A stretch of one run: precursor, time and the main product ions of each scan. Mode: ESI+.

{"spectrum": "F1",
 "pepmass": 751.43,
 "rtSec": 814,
 "peakList": [[337.23,999],[338.24,164],[437.20,302],[438.20,90]]}

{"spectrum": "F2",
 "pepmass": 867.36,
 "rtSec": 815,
 "peakList": [[61.80,72],[189.75,56],[392.98,59],[404.52,72],[405.97,58],[453.17,999],[454.17,178],[455.17,92],[456.16,103],[532.48,63]]}

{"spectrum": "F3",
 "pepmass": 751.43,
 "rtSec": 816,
 "peakList": [[77.67,40],[192.23,38],[207.60,38],[260.80,43],[287.38,36],[337.23,999],[338.24,287],[339.25,39],[437.19,203],[438.19,115]]}

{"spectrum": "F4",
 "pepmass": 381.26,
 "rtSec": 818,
 "peakList": [[128.94,43],[173.07,48],[187.15,48],[216.17,44],[228.03,57],[270.10,70],[271.57,45],[301.89,58],[335.87,46],[381.26,999]]}

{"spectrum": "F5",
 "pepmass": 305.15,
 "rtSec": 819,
 "peakList": [[55.41,41],[74.74,46],[137.85,43],[179.00,41],[210.25,48],[239.03,87],[272.86,43],[289.15,42],[303.13,133],[305.16,999]]}

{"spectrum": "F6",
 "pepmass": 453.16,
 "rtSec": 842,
 "peakList": [[237.15,63],[276.14,75],[345.34,67],[346.80,79],[377.84,66],[415.80,66],[438.39,66],[450.80,65],[451.32,65],[453.17,999]]}

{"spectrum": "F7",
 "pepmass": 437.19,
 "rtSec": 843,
 "peakList": [[143.08,35],[208.92,35],[259.60,40],[339.86,35],[383.29,37],[397.24,57],[412.08,39],[421.36,45],[437.20,999],[437.40,50]]}

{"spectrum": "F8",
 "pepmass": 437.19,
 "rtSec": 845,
 "peakList": [[228.21,95],[354.37,88],[357.36,108],[379.19,90],[421.36,257],[421.39,118],[435.37,103],[437.14,102],[437.19,999],[437.23,640]]}

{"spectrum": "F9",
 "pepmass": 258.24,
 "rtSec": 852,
 "peakList": [[83.93,273],[89.52,307],[133.09,273],[155.16,292],[183.17,370],[189.87,268],[204.79,370],[240.23,999],[241.21,448],[258.24,936]]}

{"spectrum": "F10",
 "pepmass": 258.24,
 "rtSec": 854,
 "peakList": [[48.70,225],[110.54,216],[123.62,254],[128.11,216],[165.89,254],[183.17,341],[240.19,412],[240.23,791],[241.22,275],[258.24,999]]}

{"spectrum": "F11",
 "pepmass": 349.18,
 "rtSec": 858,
 "peakList": [[207.83,75],[255.06,101],[265.60,72],[281.91,82],[311.43,74],[318.39,82],[321.71,72],[347.22,71],[348.99,87],[349.18,999]]}

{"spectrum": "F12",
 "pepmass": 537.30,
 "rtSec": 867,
 "peakList": [[268.94,37],[275.14,48],[317.19,38],[419.23,37],[463.29,40],[497.05,42],[533.83,44],[535.18,37],[535.28,37],[537.30,999]]}

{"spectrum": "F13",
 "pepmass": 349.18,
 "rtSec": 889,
 "peakList": [[105.36,64],[137.13,95],[169.01,64],[179.99,68],[181.13,87],[251.16,65],[259.65,77],[266.87,68],[349.11,64],[349.18,999]]}

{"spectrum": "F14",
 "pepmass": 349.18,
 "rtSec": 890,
 "peakList": [[97.77,65],[181.16,67],[251.16,133],[289.15,160],[305.89,75],[320.16,77],[333.27,67],[347.39,74],[349.13,77],[349.18,999]]}

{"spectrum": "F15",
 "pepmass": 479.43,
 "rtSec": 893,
 "peakList": [[226.14,100],[251.16,277],[321.33,334],[421.36,283],[422.37,149],[423.35,102],[444.71,110],[461.43,634],[462.44,169],[479.44,999]]}

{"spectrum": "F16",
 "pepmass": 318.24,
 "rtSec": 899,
 "peakList": [[71.04,72],[229.07,81],[262.93,77],[268.64,85],[275.90,87],[281.72,68],[283.10,94],[315.09,81],[318.16,102],[318.24,999]]}

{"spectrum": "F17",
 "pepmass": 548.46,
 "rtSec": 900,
 "peakList": [[219.18,153],[244.01,63],[270.28,275],[271.29,164],[292.42,73],[366.58,62],[428.83,69],[457.45,64],[546.35,70],[548.47,999]]}

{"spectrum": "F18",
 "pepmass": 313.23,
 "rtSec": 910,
 "peakList": [[97.99,49],[144.11,44],[147.10,46],[151.04,69],[269.54,71],[271.17,105],[279.22,46],[311.22,43],[313.17,43],[313.23,999]]}

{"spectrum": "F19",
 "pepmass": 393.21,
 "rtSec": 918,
 "peakList": [[105.11,63],[250.62,66],[259.95,59],[261.96,74],[299.75,68],[305.51,59],[372.20,62],[376.99,66],[391.39,72],[393.21,999]]}

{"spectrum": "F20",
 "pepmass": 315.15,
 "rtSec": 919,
 "peakList": [[74.30,77],[109.10,128],[171.01,95],[190.89,82],[194.99,103],[256.38,84],[312.04,81],[313.23,229],[315.16,999],[315.52,84]]}

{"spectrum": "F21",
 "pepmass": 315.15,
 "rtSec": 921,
 "peakList": [[62.33,85],[114.01,103],[122.06,82],[143.76,82],[171.00,89],[175.01,109],[206.02,86],[284.66,109],[313.24,176],[315.16,999]]}

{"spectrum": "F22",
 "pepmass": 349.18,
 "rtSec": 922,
 "peakList": [[53.56,60],[76.48,64],[160.71,61],[206.19,61],[221.13,68],[273.23,64],[283.28,88],[283.88,75],[331.01,73],[349.18,999]]}

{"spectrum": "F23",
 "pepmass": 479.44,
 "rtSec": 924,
 "peakList": [[197.11,109],[281.48,88],[293.61,99],[321.33,138],[421.36,294],[461.43,599],[462.43,218],[477.42,106],[479.32,116],[479.44,999]]}

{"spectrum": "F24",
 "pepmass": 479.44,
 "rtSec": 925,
 "peakList": [[225.14,117],[311.79,104],[321.33,228],[323.34,133],[364.55,103],[421.36,233],[422.36,154],[461.43,489],[462.43,279],[479.44,999]]}

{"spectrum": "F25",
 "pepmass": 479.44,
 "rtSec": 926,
 "peakList": [[225.14,123],[226.16,91],[321.32,101],[352.90,79],[421.36,250],[422.37,97],[423.36,100],[461.43,334],[462.43,109],[479.44,999]]}

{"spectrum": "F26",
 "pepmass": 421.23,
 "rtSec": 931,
 "peakList": [[146.48,68],[149.02,69],[165.06,66],[242.80,68],[321.14,136],[322.14,71],[344.00,73],[401.72,76],[419.19,152],[421.23,999]]}

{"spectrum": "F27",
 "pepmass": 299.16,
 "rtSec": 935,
 "peakList": [[50.88,164],[151.16,183],[164.07,183],[191.95,177],[257.01,167],[257.25,167],[283.18,270],[287.55,199],[296.23,231],[299.16,999]]}

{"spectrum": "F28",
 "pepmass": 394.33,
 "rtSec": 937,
 "peakList": [[122.06,59],[175.54,39],[211.61,46],[213.01,42],[344.94,40],[352.11,48],[376.26,47],[392.32,171],[394.22,126],[394.33,999]]}

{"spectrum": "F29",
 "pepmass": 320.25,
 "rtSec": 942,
 "peakList": [[112.63,101],[151.60,99],[177.36,102],[211.06,145],[259.16,146],[277.10,170],[285.84,99],[308.89,99],[315.99,102],[320.26,999]]}

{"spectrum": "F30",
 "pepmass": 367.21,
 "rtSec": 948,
 "peakList": [[119.00,96],[195.95,106],[207.18,114],[223.16,122],[229.16,94],[233.18,98],[329.18,128],[352.27,108],[365.15,176],[367.21,999]]}

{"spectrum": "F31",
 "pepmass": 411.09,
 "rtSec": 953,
 "peakList": [[204.00,59],[221.97,69],[314.88,59],[333.25,59],[336.31,75],[357.34,59],[370.22,68],[409.29,59],[411.02,71],[411.09,999]]}

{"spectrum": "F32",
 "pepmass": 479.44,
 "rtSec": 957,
 "peakList": [[125.11,144],[225.15,88],[321.32,115],[345.47,94],[352.98,83],[422.36,174],[461.43,729],[462.43,334],[464.43,123],[479.44,999]]}

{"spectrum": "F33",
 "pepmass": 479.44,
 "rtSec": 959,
 "peakList": [[125.11,135],[225.14,310],[321.33,160],[421.35,363],[422.35,138],[423.35,157],[461.43,695],[462.43,404],[477.87,131],[479.44,999]]}

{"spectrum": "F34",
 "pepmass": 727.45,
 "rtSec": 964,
 "peakList": [[202.12,43],[226.96,38],[249.21,40],[315.19,45],[372.54,43],[394.88,38],[527.17,41],[664.99,49],[685.44,70],[727.46,999]]}

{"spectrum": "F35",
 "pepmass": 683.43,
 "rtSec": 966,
 "peakList": [[174.08,52],[175.94,49],[177.61,52],[271.12,44],[304.93,44],[364.89,46],[430.26,47],[513.82,48],[663.29,57],[683.43,999]]}

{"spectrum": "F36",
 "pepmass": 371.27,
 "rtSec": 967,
 "peakList": [[58.19,83],[109.00,73],[135.11,80],[179.11,100],[217.02,92],[238.91,73],[315.17,85],[329.18,119],[369.30,95],[371.27,999]]}

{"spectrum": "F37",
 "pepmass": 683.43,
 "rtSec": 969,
 "peakList": [[75.86,41],[121.10,40],[263.20,30],[386.21,32],[442.87,32],[515.10,31],[625.30,33],[678.95,42],[683.29,33],[683.43,999]]}

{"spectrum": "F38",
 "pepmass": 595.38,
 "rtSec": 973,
 "peakList": [[127.04,21],[226.95,32],[297.23,23],[301.15,19],[339.25,26],[509.28,40],[591.79,19],[592.48,19],[595.19,18],[595.38,999]]}

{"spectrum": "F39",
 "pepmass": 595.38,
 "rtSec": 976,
 "peakList": [[48.06,20],[155.07,29],[226.95,21],[313.27,19],[509.28,20],[510.27,20],[535.06,18],[593.36,20],[595.31,34],[595.38,999]]}

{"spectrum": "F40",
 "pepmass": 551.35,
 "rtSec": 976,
 "peakList": [[125.37,29],[156.07,30],[200.10,32],[405.02,31],[424.73,29],[458.35,31],[465.25,62],[512.18,31],[551.11,36],[551.35,999]]}

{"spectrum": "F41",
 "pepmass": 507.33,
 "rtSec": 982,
 "peakList": [[127.04,16],[169.71,13],[272.26,13],[421.22,15],[421.27,17],[422.21,25],[445.41,13],[455.33,13],[505.31,21],[507.33,999]]}

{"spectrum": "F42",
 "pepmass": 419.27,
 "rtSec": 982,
 "peakList": [[107.22,98],[146.12,91],[192.94,97],[194.12,88],[303.91,98],[313.03,82],[339.14,88],[349.17,105],[352.69,88],[419.27,999]]}

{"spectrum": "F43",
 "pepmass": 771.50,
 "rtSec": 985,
 "peakList": [[71.26,105],[149.14,96],[353.79,96],[416.07,103],[428.93,98],[493.27,291],[519.29,234],[768.48,87],[768.59,87],[771.50,999]]}

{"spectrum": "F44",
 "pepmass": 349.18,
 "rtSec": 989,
 "peakList": [[71.29,66],[163.04,46],[166.13,52],[173.53,46],[189.99,58],[210.86,53],[230.10,67],[299.23,45],[347.45,59],[349.18,999]]}

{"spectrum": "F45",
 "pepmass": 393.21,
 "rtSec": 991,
 "peakList": [[95.09,76],[161.09,89],[207.04,87],[210.93,67],[246.13,76],[297.25,91],[310.61,68],[325.25,67],[350.19,81],[393.21,999]]}

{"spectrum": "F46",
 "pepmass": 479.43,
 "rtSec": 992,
 "peakList": [[125.11,74],[177.39,56],[225.14,154],[421.36,69],[422.37,83],[423.37,83],[461.42,427],[462.43,320],[463.43,63],[479.44,999]]}

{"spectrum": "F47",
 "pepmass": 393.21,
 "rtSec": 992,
 "peakList": [[65.91,84],[130.95,93],[158.02,79],[186.11,86],[199.00,128],[226.95,82],[299.29,79],[345.25,93],[393.21,999],[393.30,88]]}

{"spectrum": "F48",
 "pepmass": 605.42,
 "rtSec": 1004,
 "peakList": [[49.06,70],[173.08,122],[217.10,68],[222.09,68],[272.19,68],[467.37,105],[570.85,80],[584.49,66],[603.57,78],[605.42,999]]}

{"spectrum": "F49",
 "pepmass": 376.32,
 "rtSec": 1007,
 "peakList": [[125.67,95],[203.29,78],[309.62,65],[329.24,128],[329.54,71],[330.24,65],[351.76,76],[376.19,76],[376.23,75],[376.32,999]]}

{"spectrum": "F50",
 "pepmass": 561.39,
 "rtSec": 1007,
 "peakList": [[158.97,80],[217.11,71],[222.89,77],[278.09,71],[338.19,79],[437.76,85],[559.52,86],[561.12,124],[561.40,999],[561.73,102]]}

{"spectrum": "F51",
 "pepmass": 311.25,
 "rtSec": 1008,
 "peakList": [[100.48,67],[121.64,67],[130.88,61],[173.09,64],[213.39,77],[308.53,69],[309.13,68],[309.20,431],[309.30,83],[311.25,999]]}

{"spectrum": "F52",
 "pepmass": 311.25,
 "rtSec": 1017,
 "peakList": [[151.04,55],[165.05,136],[174.88,69],[221.14,67],[234.91,62],[240.98,55],[283.16,61],[309.13,92],[309.20,774],[311.25,999]]}

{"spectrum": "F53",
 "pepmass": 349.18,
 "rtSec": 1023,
 "peakList": [[189.12,42],[205.18,44],[208.92,45],[212.84,42],[220.72,49],[250.21,43],[252.22,49],[294.81,50],[349.18,999],[349.29,43]]}

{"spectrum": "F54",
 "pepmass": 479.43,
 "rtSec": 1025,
 "peakList": [[225.14,127],[226.15,105],[299.04,122],[321.33,135],[421.36,108],[461.43,199],[462.42,106],[463.43,123],[477.33,184],[479.44,999]]}

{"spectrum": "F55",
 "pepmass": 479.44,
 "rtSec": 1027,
 "peakList": [[322.32,155],[365.09,136],[378.23,132],[378.26,117],[421.36,358],[461.43,442],[462.43,285],[477.32,194],[479.25,142],[479.44,999]]}

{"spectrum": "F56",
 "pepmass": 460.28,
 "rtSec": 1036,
 "peakList": [[212.03,138],[262.18,182],[366.27,134],[369.11,151],[370.13,129],[392.31,241],[393.21,162],[393.32,164],[457.26,173],[460.28,999]]}

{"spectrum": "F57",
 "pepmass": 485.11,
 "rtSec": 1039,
 "peakList": [[142.95,47],[349.18,57],[378.94,51],[432.09,52],[437.76,52],[441.30,76],[482.29,77],[482.79,85],[483.52,49],[485.11,999]]}

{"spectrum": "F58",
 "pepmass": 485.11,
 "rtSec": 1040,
 "peakList": [[101.06,11],[232.01,11],[387.24,11],[441.29,12],[447.16,10],[464.41,11],[482.79,20],[485.04,12],[485.11,999],[485.22,13]]}

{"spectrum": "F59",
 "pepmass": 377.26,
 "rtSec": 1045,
 "peakList": [[91.33,57],[109.52,63],[122.09,61],[215.17,58],[277.18,67],[295.25,57],[362.29,60],[374.30,333],[375.30,284],[377.26,999]]}

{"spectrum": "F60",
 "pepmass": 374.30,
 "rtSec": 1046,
 "peakList": [[68.21,26],[87.05,27],[189.70,31],[256.38,28],[295.12,25],[325.66,31],[329.25,25],[371.23,31],[372.15,41],[374.30,999]]}

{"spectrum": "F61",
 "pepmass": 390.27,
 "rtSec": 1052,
 "peakList": [[62.42,272],[129.82,256],[149.02,999],[167.03,454],[197.01,262],[206.10,283],[210.15,278],[252.87,283],[261.15,289],[271.50,272]]}

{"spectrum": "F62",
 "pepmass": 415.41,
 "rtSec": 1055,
 "peakList": [[83.25,54],[123.11,54],[137.13,62],[171.42,70],[301.14,117],[304.46,55],[349.18,126],[412.34,53],[413.27,999],[415.26,75]]}

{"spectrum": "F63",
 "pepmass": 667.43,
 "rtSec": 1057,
 "peakList": [[283.22,104],[442.96,119],[599.45,999],[600.45,469],[601.46,210],[602.47,108],[609.44,97],[621.42,205],[622.41,180],[665.48,134]]}

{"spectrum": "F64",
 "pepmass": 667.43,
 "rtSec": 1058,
 "peakList": [[175.03,77],[226.95,93],[248.05,71],[318.90,77],[455.70,75],[570.07,77],[599.45,999],[600.45,477],[601.45,107],[648.53,77]]}

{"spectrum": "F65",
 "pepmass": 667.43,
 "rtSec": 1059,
 "peakList": [[217.10,44],[284.26,46],[489.71,45],[599.45,999],[600.46,481],[601.46,107],[602.46,53],[621.43,139],[622.43,74],[667.43,49]]}

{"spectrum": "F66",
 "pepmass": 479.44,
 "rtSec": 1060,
 "peakList": [[159.01,100],[225.14,161],[317.53,100],[321.33,215],[345.24,154],[346.23,114],[413.26,112],[461.42,265],[462.43,124],[479.44,999]]}

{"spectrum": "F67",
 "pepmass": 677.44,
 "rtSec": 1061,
 "peakList": [[49.31,93],[159.02,93],[160.74,101],[274.20,121],[386.37,89],[470.86,91],[477.43,95],[618.07,89],[675.44,89],[677.44,999]]}

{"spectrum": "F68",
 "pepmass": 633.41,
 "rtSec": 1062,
 "peakList": [[158.96,248],[168.17,93],[226.95,130],[247.83,113],[430.91,92],[455.27,92],[630.40,110],[631.10,171],[631.40,95],[633.42,999]]}

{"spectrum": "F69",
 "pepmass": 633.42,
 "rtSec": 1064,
 "peakList": [[139.92,81],[170.41,68],[187.69,62],[226.95,93],[269.01,59],[362.92,75],[396.24,55],[631.11,58],[631.44,76],[633.42,999]]}

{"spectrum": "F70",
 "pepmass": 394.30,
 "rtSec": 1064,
 "peakList": [[164.14,283],[196.66,254],[226.95,404],[232.88,283],[247.11,306],[345.91,295],[379.35,318],[391.87,289],[394.21,999],[394.30,572]]}

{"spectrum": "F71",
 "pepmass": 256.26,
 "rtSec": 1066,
 "peakList": [[92.10,108],[104.24,86],[129.07,92],[129.99,88],[153.09,108],[163.80,96],[176.39,88],[213.13,100],[236.05,117],[256.26,999]]}

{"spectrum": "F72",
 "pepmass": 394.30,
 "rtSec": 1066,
 "peakList": [[205.32,310],[220.62,297],[243.09,316],[301.29,405],[333.53,297],[335.69,411],[352.16,304],[368.75,436],[394.21,999],[394.30,500]]}

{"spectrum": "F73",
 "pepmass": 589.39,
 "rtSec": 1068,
 "peakList": [[156.49,86],[226.95,71],[252.86,88],[258.34,72],[454.25,72],[455.99,83],[483.36,74],[491.37,88],[587.42,83],[589.39,999]]}

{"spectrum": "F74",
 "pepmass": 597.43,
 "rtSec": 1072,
 "peakList": [[105.07,56],[176.05,62],[239.09,114],[281.05,60],[313.22,56],[357.06,93],[459.06,60],[494.67,61],[595.45,70],[597.43,999]]}

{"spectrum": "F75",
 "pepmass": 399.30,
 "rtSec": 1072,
 "peakList": [[101.06,93],[111.20,68],[173.08,74],[265.97,70],[299.19,82],[311.23,79],[330.24,107],[364.20,70],[397.31,87],[399.31,999]]}

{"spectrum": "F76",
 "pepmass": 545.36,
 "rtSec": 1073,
 "peakList": [[146.12,95],[224.12,101],[292.27,91],[299.18,99],[308.96,89],[333.17,93],[341.17,97],[543.45,97],[545.36,999],[545.46,99]]}

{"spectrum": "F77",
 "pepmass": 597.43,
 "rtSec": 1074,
 "peakList": [[295.07,8],[411.52,10],[435.38,22],[436.38,10],[477.96,8],[591.96,8],[594.44,8],[597.30,8],[597.33,10],[597.43,999]]}

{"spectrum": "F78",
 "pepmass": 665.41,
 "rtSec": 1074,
 "peakList": [[104.99,148],[116.99,81],[288.08,62],[315.97,60],[436.38,62],[597.43,999],[598.43,331],[599.44,114],[661.44,62],[663.45,85]]}

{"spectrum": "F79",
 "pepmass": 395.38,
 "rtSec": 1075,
 "peakList": [[109.10,139],[123.12,80],[167.15,72],[191.18,68],[237.10,70],[359.37,99],[362.34,77],[393.21,999],[393.30,103],[395.39,84]]}

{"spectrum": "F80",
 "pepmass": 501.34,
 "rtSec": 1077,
 "peakList": [[216.16,81],[226.95,111],[227.64,85],[256.18,98],[267.05,80],[362.93,130],[386.51,81],[429.25,75],[456.84,85],[501.34,999]]}

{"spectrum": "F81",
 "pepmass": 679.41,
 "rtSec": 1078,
 "peakList": [[107.09,52],[135.01,81],[352.03,54],[401.23,55],[412.86,55],[675.62,55],[677.41,85],[677.42,209],[677.53,54],[679.42,999]]}

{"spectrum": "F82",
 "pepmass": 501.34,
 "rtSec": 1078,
 "peakList": [[110.64,75],[226.95,116],[227.96,70],[274.61,76],[313.58,75],[320.72,73],[322.01,76],[362.93,117],[369.20,81],[501.34,999]]}

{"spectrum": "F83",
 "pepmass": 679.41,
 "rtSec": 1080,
 "peakList": [[146.12,33],[273.17,21],[331.21,20],[430.93,21],[675.67,44],[677.44,105],[677.66,19],[679.34,37],[679.42,999],[679.54,20]]}

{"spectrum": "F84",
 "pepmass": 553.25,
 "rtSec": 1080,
 "peakList": [[131.08,107],[133.11,124],[171.12,117],[299.19,526],[300.20,162],[349.18,117],[372.90,107],[459.07,104],[551.41,164],[553.26,999]]}

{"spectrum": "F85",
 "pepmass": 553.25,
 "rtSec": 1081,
 "peakList": [[207.08,42],[272.05,39],[279.21,45],[299.20,959],[300.20,194],[419.17,46],[550.42,60],[551.37,63],[551.42,45],[553.26,999]]}

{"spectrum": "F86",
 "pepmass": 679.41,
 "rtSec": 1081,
 "peakList": [[146.11,187],[217.11,88],[241.14,77],[249.19,80],[299.19,109],[322.21,88],[658.26,94],[660.39,110],[677.44,140],[679.42,999]]}

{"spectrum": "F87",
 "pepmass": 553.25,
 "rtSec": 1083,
 "peakList": [[294.19,69],[299.19,999],[300.20,241],[301.20,79],[419.18,93],[455.31,78],[551.35,70],[551.63,108],[553.25,892],[553.33,96]]}

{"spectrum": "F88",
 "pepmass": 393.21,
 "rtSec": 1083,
 "peakList": [[78.20,74],[121.10,56],[149.02,55],[149.13,62],[199.02,74],[227.06,89],[271.20,52],[311.15,66],[377.32,55],[393.21,999]]}

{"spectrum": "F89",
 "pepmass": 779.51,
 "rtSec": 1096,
 "peakList": [[117.09,96],[169.63,94],[184.08,314],[198.02,90],[223.36,92],[325.22,87],[359.27,115],[641.32,87],[710.68,96],[779.51,999]]}

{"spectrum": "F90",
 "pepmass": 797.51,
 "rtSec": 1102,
 "peakList": [[158.97,177],[226.95,116],[287.20,116],[430.91,139],[519.29,137],[793.73,348],[794.72,169],[795.69,196],[797.16,126],[797.52,999]]}

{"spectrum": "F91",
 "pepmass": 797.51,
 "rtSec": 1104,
 "peakList": [[226.95,105],[335.26,67],[519.29,191],[520.29,74],[793.55,92],[793.71,79],[794.72,79],[797.15,91],[797.51,999],[797.69,65]]}

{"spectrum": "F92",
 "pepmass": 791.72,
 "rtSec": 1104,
 "peakList": [[197.97,57],[200.95,59],[202.96,62],[329.17,54],[455.31,66],[702.83,56],[702.94,59],[733.34,60],[791.51,72],[791.72,999]]}

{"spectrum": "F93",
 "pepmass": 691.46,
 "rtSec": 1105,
 "peakList": [[226.95,113],[404.36,60],[417.91,59],[420.89,85],[537.93,51],[622.41,55],[657.18,72],[671.64,97],[672.64,52],[691.46,999]]}

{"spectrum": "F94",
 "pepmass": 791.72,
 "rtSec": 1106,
 "peakList": [[145.05,68],[376.32,128],[377.32,119],[455.31,280],[456.32,103],[519.29,86],[613.48,97],[636.36,75],[791.53,98],[791.72,999]]}

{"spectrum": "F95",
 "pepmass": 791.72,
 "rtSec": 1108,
 "peakList": [[363.97,60],[376.32,87],[442.89,68],[455.31,365],[456.32,135],[519.29,90],[789.74,66],[791.49,70],[791.55,86],[791.72,999]]}

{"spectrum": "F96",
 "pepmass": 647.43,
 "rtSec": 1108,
 "peakList": [[158.96,49],[226.95,141],[242.93,54],[294.94,50],[461.94,50],[560.34,55],[629.56,66],[645.47,75],[645.69,50],[647.44,999]]}

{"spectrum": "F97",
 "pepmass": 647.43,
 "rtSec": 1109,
 "peakList": [[202.48,59],[276.19,67],[291.26,52],[308.15,64],[314.20,56],[354.89,72],[360.32,54],[416.31,52],[647.43,999],[647.54,55]]}

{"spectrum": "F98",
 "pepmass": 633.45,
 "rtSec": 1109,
 "peakList": [[158.96,75],[226.95,124],[294.94,96],[362.92,143],[430.91,143],[430.94,83],[456.31,73],[480.24,73],[631.45,96],[633.46,999]]}

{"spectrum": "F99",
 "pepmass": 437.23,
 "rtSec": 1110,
 "peakList": [[105.09,75],[225.05,81],[245.18,75],[300.95,79],[329.76,75],[357.36,84],[371.16,110],[435.30,128],[437.24,999],[437.39,91]]}

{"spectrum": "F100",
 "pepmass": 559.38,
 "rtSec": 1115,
 "peakList": [[200.89,100],[219.12,77],[226.95,105],[349.20,72],[498.38,89],[517.00,79],[551.45,81],[557.40,183],[557.44,145],[559.38,999]]}

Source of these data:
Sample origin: Peltigera hymenina (lichen)
Acquired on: maXis
Preparation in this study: Lichen surface scraped with a needle, extracted with organic solvent (50:50 acetonitrile/water), analysed by UHPLC on a C18 column with Maxis Q-TOF, positive ESI, data-dependent MS/MS.
Extract: 50:50 acetonitrile/water
Material: lichen surface scrape
Method: UHPLC C18, Maxis Q-TOF, positive ESI
Project: Peltigera sp Lichen Average Surface Scrape
